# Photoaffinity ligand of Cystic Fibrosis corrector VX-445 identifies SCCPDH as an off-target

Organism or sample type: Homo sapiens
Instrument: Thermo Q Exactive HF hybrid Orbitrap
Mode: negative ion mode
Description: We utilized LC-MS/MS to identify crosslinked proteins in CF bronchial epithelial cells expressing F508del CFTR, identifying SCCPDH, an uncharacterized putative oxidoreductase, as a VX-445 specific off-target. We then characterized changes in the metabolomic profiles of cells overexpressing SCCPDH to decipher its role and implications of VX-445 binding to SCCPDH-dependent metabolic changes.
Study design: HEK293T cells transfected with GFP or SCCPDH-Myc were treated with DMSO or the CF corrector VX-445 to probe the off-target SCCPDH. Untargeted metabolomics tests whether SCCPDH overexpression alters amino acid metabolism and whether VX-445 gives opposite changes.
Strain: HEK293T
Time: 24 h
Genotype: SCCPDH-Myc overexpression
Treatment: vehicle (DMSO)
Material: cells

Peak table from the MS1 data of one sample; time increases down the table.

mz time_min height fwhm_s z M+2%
489.990 9.39 2.5e4 5 - -
171.006 9.39 1.2e5 5 - -
91.030 9.40 2.8e4 21 - -
116.928 9.41 1.1e5 4 - -
174.956 9.42 1.6e5 3 - -
371.015 9.43 4.7e4 6 1 -
131.082 9.43 4.6e4 7 - -
334.126 9.48 3.7e4 6 1 -
91.030 9.50 2.5e4 5 - -
220.988 9.50 2.4e4 47 - -
258.038 9.51 2.3e5 5 1 2
532.841 9.55 2.2e4 21 - -
194.946 9.57 1.7e5 34 - -
176.935 9.57 8.7e4 13 - -
549.168 9.59 3.3e4 6 1 -
112.985 9.59 2.1e5 5 - -
784.152 9.60 3.2e4 7 - -
134.864 9.65 4.3e4 38 - -
132.867 9.65 6.8e4 28 - -
387.010 9.65 3.2e4 13 - -
289.033 9.66 1.5e5 8 - -
134.865 9.67 2.7e4 38 - -
176.935 9.73 7.8e4 15 - -
228.028 9.74 2.3e4 10 - -
174.956 9.75 2.0e5 19 - -
191.019 9.75 1.8e5 14 - -
112.985 9.76 2.1e5 22 - -
91.030 9.76 2.8e4 17 - -
342.088 9.77 2.1e5 7 1 3
116.928 9.77 9.9e4 18 - -
134.046 9.79 1.1e5 38 - -
191.019 9.80 2.0e5 4 - -
174.956 9.83 2.0e5 5 - -
382.551 9.86 3.1e4 10 2 -
275.125 9.88 2.4e5 6 1 -
373.102 9.89 5.4e4 6 1 -
91.030 9.89 2.4e4 12 - -
261.109 9.93 8.4e4 6 1 -
449.153 9.93 5.1e4 6 1 -
354.061 9.94 1.2e5 5 - -
112.936 9.94 7.3e4 1 - -
782.063 9.95 4.3e4 6 - -
858.058 9.96 3.5e4 6 1 -
760.081 9.97 2.3e5 6 1 -
730.091 9.97 4.8e4 6 1 -
993.659 9.97 2.8e4 3 1 -
174.956 9.97 2.3e5 8 - -
112.936 9.97 1.5e5 2 - -
96.960 9.97 5.1e4 31 - -
662.605 9.97 4.1e4 4 - -
475.091 9.97 3.3e4 7 - -
73.569 9.97 7.1e4 6 - -
711.092 9.97 5.0e4 4 2 -
252.994 9.97 2.3e4 45 - -
285.001 9.98 2.4e4 19 - -
112.936 9.98 1.5e5 3 - -
133.013 9.99 1.4e5 2 - -
195.051 9.99 1.5e5 2 - -
290.968 10.01 2.7e4 5 - -
884.172 10.01 6.9e4 5 1 11
133.013 10.03 1.9e5 4 - -
195.051 10.03 1.6e5 9 - -
106.040 10.03 7.4e4 1 - -
319.043 10.04 7.9e4 6 1 -
134.027 10.04 3.2e4 6 - -
174.955 10.04 2.3e5 5 - -
443.128 10.04 3.4e4 4 - -
112.985 10.04 1.9e5 2 1 -
465.109 10.04 2.4e4 4 - -
320.985 10.04 2.3e4 5 - -
481.090 10.05 3.1e4 5 - -
320.041 10.05 2.8e4 7 - -
111.008 10.05 2.8e4 7 - -
223.064 10.05 2.6e4 6 - -
341.019 10.06 4.9e4 8 - -
243.042 10.06 7.5e4 8 1 -
133.013 10.07 1.7e5 5 - -
438.996 10.07 2.4e4 8 - -
174.955 10.07 2.2e5 1 - -
112.985 10.08 2.1e5 3 - -
399.046 10.08 3.0e4 6 - -
192.023 10.09 2.4e4 21 - -
356.999 10.10 6.0e4 9 - -
112.985 10.13 2.0e5 2 - -
91.030 10.15 2.9e4 18 - -
412.882 10.15 2.4e4 12 - -
194.946 10.18 9.4e4 10 - -
195.051 10.20 9.0e4 9 - -
112.985 10.20 2.0e5 8 - -
191.019 10.21 2.1e5 3 - -
132.867 10.21 5.7e4 12 - -
533.106 10.21 5.4e4 6 1 -
134.864 10.21 3.4e4 13 - -
314.906 10.22 3.9e4 12 - -
338.067 10.22 3.1e4 6 - -
134.865 10.22 2.3e4 14 - -
216.928 10.23 5.3e4 12 - -
116.928 10.23 9.5e4 20 - -
191.019 10.26 1.9e5 3 - -
445.053 10.26 2.9e4 5 - -
96.960 10.29 1.3e5 9 - -
558.065 10.29 1.0e5 5 1 -
112.985 10.29 1.9e5 4 - -
160.975 10.29 4.6e4 1 - -
210.950 10.32 5.5e4 2 - -
226.966 10.34 4.0e4 11 - -
173.925 10.34 3.4e4 2 - -
392.905 10.34 2.9e4 4 - -
289.949 10.35 8.9e4 3 1 28
235.926 10.35 4.8e4 13 - -
175.968 10.35 4.1e4 4 - -
262.930 10.35 5.9e4 4 1 58
502.917 10.35 3.2e4 4 - -
500.920 10.36 6.0e4 5 - -
501.921 10.36 3.5e4 5 - -
304.909 10.36 3.1e4 7 - -
340.946 10.36 2.4e4 6 - -
86.994 10.36 4.0e4 2 - -
164.934 10.36 1.4e5 1 - -
387.940 10.36 8.7e4 6 - -
742.802 10.36 2.4e4 5 2 -
278.925 10.37 5.7e4 9 1 -
78.959 10.37 2.0e5 3 - -
388.937 10.37 8.9e4 7 - -
210.950 10.38 1.1e5 10 - -
99.926 10.38 2.5e4 5 - -
164.944 10.38 1.1e5 10 1 -
275.957 10.38 5.9e4 6 - -
102.988 10.39 6.2e4 8 - -
86.994 10.39 6.0e4 4 1 -
288.937 10.39 4.6e4 9 - -
404.496 10.39 3.8e4 4 2 -
276.954 10.39 3.6e4 7 - -
120.954 10.39 3.0e4 10 - -
386.939 10.39 2.3e5 6 - -
194.927 10.39 4.1e4 1 - -
148.949 10.39 3.9e4 9 1 -
651.048 10.39 2.2e4 5 - -
617.060 10.40 1.1e5 4 2 -
392.896 10.40 6.3e4 4 1 -
337.022 10.40 4.2e4 4 - -
192.939 10.40 4.1e4 8 - -
262.912 10.40 3.3e4 5 - -
394.012 10.40 2.6e4 3 2 -
244.964 10.40 2.5e4 6 - -
129.936 10.40 2.2e4 8 - -
115.989 10.40 1.0e5 7 - -
370.508 10.40 4.8e4 4 2 -
212.938 10.40 2.7e4 4 - -
151.521 10.40 2.3e4 6 - -
136.939 10.40 8.5e4 4 - -
194.927 10.40 6.1e4 1 - -
396.489 10.40 4.9e4 2 2 -
97.959 10.40 4.9e4 5 - -
427.498 10.40 2.6e4 4 1 -
506.876 10.40 2.6e4 5 1 50
278.915 10.41 1.9e5 5 1 32
116.928 10.41 1.4e5 3 - -
120.944 10.41 5.3e4 4 - -
393.511 10.41 4.5e4 4 - -
788.031 10.41 4.5e4 6 - -
704.043 10.41 3.8e4 5 - -
389.938 10.41 2.7e4 5 - -
430.476 10.41 2.4e4 3 - -
628.044 10.41 2.2e4 4 - -
336.521 10.41 1.4e5 5 - -
173.925 10.41 5.0e4 7 - -
726.012 10.41 3.1e4 4 - -
394.893 10.41 2.9e4 4 - -
330.877 10.41 2.6e4 4 - -
210.940 10.42 1.9e5 5 1 -
100.933 10.42 8.1e4 8 - -
165.935 10.42 7.6e4 3 - -
131.986 10.42 2.9e4 6 - -
666.045 10.42 2.4e4 5 - -
262.902 10.42 5.6e4 4 - -
398.852 10.42 2.5e4 4 - -
78.959 10.43 2.2e5 2 - -
194.927 10.43 7.5e4 3 - -
158.975 10.43 6.0e4 3 - -
677.029 10.43 2.3e4 4 - -
106.040 10.43 6.7e4 1 - -
158.974 10.43 6.6e4 2 - -
158.982 10.44 5.1e4 3 - -
115.920 10.44 2.6e4 14 - -
174.955 10.45 2.2e5 1 - -
349.054 10.46 3.0e4 7 - -
86.994 10.46 3.0e4 2 - -
164.934 10.47 1.7e5 2 - -
78.959 10.48 2.0e5 4 - -
248.078 10.48 2.7e4 15 - -
174.956 10.49 2.2e5 2 - -
210.950 10.52 4.4e4 7 - -
174.955 10.53 2.3e5 2 - -
160.975 10.58 9.8e4 2 - -
159.979 10.58 9.8e4 5 - -
132.867 10.58 5.3e4 2 - -
106.041 10.58 6.6e4 2 - -
116.928 10.59 8.4e4 1 - -
132.867 10.61 5.8e4 4 - -
232.932 10.61 2.3e4 18 - -
191.019 10.63 9.7e4 5 - -
96.960 10.64 2.2e5 13 - -
116.928 10.65 8.6e4 6 - -
132.867 10.66 6.1e4 2 - -
107.025 10.66 4.5e4 33 - -
134.046 10.68 5.5e4 1 - -
216.928 10.68 3.4e4 28 - -
164.956 10.68 3.1e4 31 - -
132.867 10.68 6.8e4 2 - -
91.030 10.72 2.9e4 37 - -
112.985 10.72 2.0e5 24 - -
587.031 10.73 3.3e4 8 - -
566.052 10.74 1.5e5 8 - -
90.010 10.74 5.5e4 16 - -
196.894 10.74 2.9e4 25 - -
111.008 10.74 2.3e4 8 - -
241.059 10.75 2.7e4 30 - -
685.009 10.75 2.4e4 8 - -
425.081 10.76 1.2e5 6 1 12
567.053 10.76 3.9e4 7 - -
350.103 10.78 2.5e4 6 - -
231.931 10.79 5.5e4 28 - -
176.935 10.85 2.8e4 30 - -
536.069 10.85 2.7e4 5 - -
132.867 10.86 6.0e4 21 - -
116.928 10.87 7.5e4 7 - -
353.005 10.91 6.7e4 7 1 -
194.946 10.93 5.5e4 28 - -
588.076 10.93 1.2e5 6 1 5
133.013 10.93 4.7e4 30 - -
524.940 10.94 2.4e4 39 - -
613.140 10.96 4.5e4 6 - -
633.128 10.96 4.2e4 7 1 -
709.124 10.96 3.5e4 5 1 -
111.008 10.97 3.6e4 10 - -
112.985 10.97 1.9e5 4 - -
146.960 10.97 5.8e4 21 - -
134.046 10.98 5.9e4 20 - -
90.010 10.98 5.6e4 20 - -
195.051 10.98 3.8e4 30 - -
192.023 10.98 2.7e4 9 - -
402.995 11.01 1.1e5 26 - -
112.985 11.03 1.8e5 7 - -
116.928 11.06 7.3e4 12 - -
118.965 11.10 6.6e4 2 - -
91.030 11.10 2.6e4 10 - -
132.867 11.11 4.6e4 7 - -
178.948 11.11 9.2e4 3 - -
118.965 11.13 8.1e4 2 - -
164.927 11.13 4.3e4 4 - -
89.024 11.13 2.4e5 5 - -
90.010 11.13 5.2e4 2 - -
564.830 11.14 4.9e4 6 - -
208.917 11.14 4.6e4 13 - -
372.901 11.14 4.4e4 12 1 -
226.927 11.15 1.1e5 19 - -
178.948 11.15 1.0e5 3 - -
118.965 11.15 9.0e4 7 - -
502.860 11.15 3.1e4 9 - -
104.025 11.15 4.1e4 174 - -
434.872 11.16 1.0e5 8 1 -
134.046 11.16 6.5e4 7 1 -
78.959 11.16 1.8e5 1 - -
112.985 11.16 1.7e5 2 - -
176.951 11.16 3.5e4 9 - -
570.797 11.16 2.8e4 7 - -
206.972 11.16 2.3e4 6 - -
107.025 11.16 4.6e4 21 - -
242.943 11.16 3.6e4 35 - -
440.838 11.17 5.1e4 9 - -
164.927 11.17 4.6e4 15 - -
310.880 11.19 7.3e4 14 - -
378.867 11.19 2.4e4 22 - -
89.024 11.20 2.3e5 4 - -
112.985 11.20 1.8e5 3 - -
132.867 11.20 5.1e4 10 - -
90.010 11.20 5.9e4 10 - -
78.959 11.21 1.9e5 3 - -
112.985 11.22 1.7e5 2 - -
78.959 11.24 1.9e5 8 - -
89.024 11.26 2.2e5 4 - -
116.928 11.26 6.1e4 6 - -
91.030 11.26 2.4e4 2 - -
158.978 11.27 6.2e4 3 - -
338.989 11.28 1.5e5 11 1 -
96.960 11.28 3.5e4 4 - -
112.985 11.32 1.8e5 3 - -
91.030 11.32 2.5e4 6 - -
134.046 11.32 5.7e4 5 - -
116.928 11.33 6.8e4 4 - -
158.978 11.33 6.1e4 2 - -
175.959 11.33 5.9e4 20 - -
89.024 11.34 2.3e5 4 - -
191.019 11.35 9.0e4 7 - -
158.978 11.35 6.0e4 14 - -
742.070 11.36 3.6e4 8 1 -
112.985 11.37 1.8e5 8 - -
116.928 11.37 6.8e4 2 - -
90.010 11.38 5.1e4 5 - -
191.019 11.38 1.5e5 2 - -
604.071 11.38 1.6e5 6 1 5
191.019 11.40 1.6e5 2 - -
116.928 11.40 6.7e4 7 - -
91.030 11.40 2.6e4 3 - -
89.024 11.43 2.4e5 8 - -
134.046 11.43 6.2e4 8 - -
104.025 11.43 3.8e4 24 - -
132.867 11.48 5.3e4 7 - -
89.024 11.51 2.3e5 4 - -
112.985 11.51 1.8e5 3 - -
90.010 11.51 5.4e4 9 - -
248.909 11.52 3.3e4 87 - -
134.046 11.53 5.9e4 4 - -
112.985 11.53 1.8e5 2 - -
89.024 11.55 2.2e5 4 - -
107.025 11.56 4.3e4 6 - -
96.960 11.56 3.6e4 4 - -
146.961 11.56 1.1e5 2 - -
132.867 11.57 6.0e4 6 - -
146.960 11.59 1.0e5 3 - -
132.867 11.59 5.9e4 2 - -
158.978 11.59 5.4e4 3 - -
112.985 11.60 1.9e5 4 - -
368.999 11.60 2.9e4 18 1 -
191.019 11.61 1.4e5 2 - -
107.025 11.62 4.7e4 8 - -
91.030 11.63 2.5e4 12 - -
146.961 11.63 1.0e5 2 - -
132.867 11.64 6.2e4 2 - -
112.985 11.65 1.8e5 1 - -
158.978 11.65 5.0e4 3 - -
91.030 11.65 2.7e4 1 - -
89.024 11.65 2.2e5 4 - -
116.928 11.65 6.4e4 10 - -
191.019 11.66 1.6e5 3 - -
132.867 11.66 6.0e4 3 - -
134.046 11.69 6.3e4 4 - -
132.867 11.71 6.0e4 3 - -
90.010 11.71 5.1e4 5 - -
134.046 11.72 6.3e4 4 - -
158.978 11.72 5.0e4 13 - -
146.961 11.73 8.4e4 6 - -
191.019 11.73 1.8e5 2 - -
190.928 11.74 4.3e4 9 - -
90.010 11.77 5.7e4 10 - -
107.025 11.77 4.9e4 12 - -
104.025 11.77 4.0e4 3 - -
191.019 11.78 1.8e5 3 - -
132.867 11.78 6.9e4 5 - -
89.024 11.80 2.3e5 6 - -
191.019 11.83 2.2e5 3 - -
112.985 11.83 2.0e5 17 - -
132.867 11.83 7.2e4 5 - -
116.928 11.84 6.2e4 11 - -
134.046 11.84 6.0e4 2 - -
89.024 11.84 2.4e5 6 - -
91.030 11.86 2.7e4 12 - -
683.269 11.86 2.2e4 10 1 -
442.017 11.86 2.8e4 60 - -
338.989 11.86 1.3e5 11 1 -
191.019 11.89 2.2e5 3 - -
112.985 11.91 2.0e5 3 - -
158.978 11.92 4.5e4 2 - -
132.867 11.92 7.2e4 1 - -
190.928 11.92 4.6e4 7 - -
134.047 11.93 6.3e4 6 - -
547.958 11.93 1.2e5 262 - -
191.019 11.93 2.4e5 6 - -
146.938 11.93 3.7e4 208 - -
146.960 11.94 6.5e4 2 - -
90.010 11.94 5.5e4 10 - -
116.928 11.95 5.9e4 2 - -
158.978 11.95 4.5e4 3 - -
132.867 11.97 7.4e4 4 - -
95.025 11.97 3.4e4 110 - -
190.928 11.98 4.4e4 3 - -
112.985 11.98 2.0e5 2 - -
194.946 12.01 3.1e4 188 - -
158.978 12.03 4.3e4 4 - -
116.928 12.04 5.6e4 6 - -
112.985 12.05 2.0e5 8 - -
132.867 12.05 7.8e4 6 - -
134.046 12.07 6.9e4 11 - -
107.024 12.07 5.1e4 8 - -
78.959 12.07 1.7e5 13 - -
146.960 12.08 5.7e4 1 - -
524.930 12.10 3.2e4 177 - -
116.928 12.11 5.3e4 4 - -
158.978 12.13 4.9e4 33 - -
191.019 12.14 2.4e5 2 - -
134.046 12.14 6.7e4 4 - -
104.025 12.14 4.3e4 36 - -
132.867 12.15 8.3e4 6 - -
116.928 12.15 5.4e4 9 - -
112.985 12.15 1.9e5 3 - -
164.956 12.19 3.0e4 50 - -
90.010 12.19 5.9e4 10 - -
146.960 12.21 5.7e4 4 - -
132.867 12.22 8.3e4 2 - -
